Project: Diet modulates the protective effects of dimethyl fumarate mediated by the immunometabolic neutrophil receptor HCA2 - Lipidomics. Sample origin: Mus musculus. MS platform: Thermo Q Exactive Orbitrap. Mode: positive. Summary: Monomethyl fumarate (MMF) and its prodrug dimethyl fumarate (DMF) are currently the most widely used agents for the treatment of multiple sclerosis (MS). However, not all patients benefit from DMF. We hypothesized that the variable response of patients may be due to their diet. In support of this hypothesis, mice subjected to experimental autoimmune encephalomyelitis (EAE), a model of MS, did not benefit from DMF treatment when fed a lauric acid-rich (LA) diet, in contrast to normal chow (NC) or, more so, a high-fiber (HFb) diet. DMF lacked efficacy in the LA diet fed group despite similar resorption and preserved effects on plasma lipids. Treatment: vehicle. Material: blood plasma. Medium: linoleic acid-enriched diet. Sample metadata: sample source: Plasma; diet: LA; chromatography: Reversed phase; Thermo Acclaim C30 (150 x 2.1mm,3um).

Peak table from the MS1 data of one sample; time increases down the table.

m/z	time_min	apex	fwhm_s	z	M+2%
325.016	16.38	1.2e6	14	2	-
325.267	16.38	1.1e6	14	-	-
663.451	16.38	1.0e6	25	-	-
670.594	16.38	8.0e5	11	-	-
712.643	16.38	7.6e5	14	-	-
780.586	16.38	6.4e5	13	-	-
998.755	16.38	6.2e5	19	1	-
1001.472	16.38	5.1e5	17	-	-
685.548	16.38	3.8e5	22	-	-
879.513	16.38	3.0e5	11	-	-
878.697	16.43	5.4e6	20	1	13
729.523	16.43	5.1e6	14	1	12
827.699	16.43	2.8e6	17	-	-
776.650	16.43	1.8e6	23	1	-
661.489	16.43	1.7e6	17	-	-
746.511	16.43	1.2e6	17	1	-
797.509	16.43	1.2e6	17	1	-
719.494	16.43	1.2e6	14	-	-
933.486	16.43	1.1e6	14	-	-
698.630	16.43	9.7e5	17	-	-
1386.063	16.43	7.9e5	11	-	-
743.538	16.43	5.6e5	17	-	-
727.621	16.43	5.0e5	17	-	-
762.594	16.43	4.0e5	63	-	-
756.552	16.43	2.6e5	30	-	-
882.694	16.43	2.4e5	45	-	-
1321.144	16.47	1.9e6	11	1	40
808.620	16.47	1.6e6	20	1	-
894.692	16.47	7.9e5	23	1	-
699.633	16.47	7.2e5	17	-	-
1242.078	16.47	5.9e5	20	1	-
603.532	16.47	5.4e5	22	-	-
429.372	16.47	4.3e5	19	-	-
900.679	16.47	3.8e5	23	-	-
1149.827	16.47	3.6e5	17	-	-
645.616	16.47	3.2e5	17	-	-
465.393	16.52	3.4e6	16	1	-
493.424	16.52	2.9e6	11	1	-
1216.063	16.52	1.5e6	20	1	-
576.534	16.52	1.2e6	11	-	-
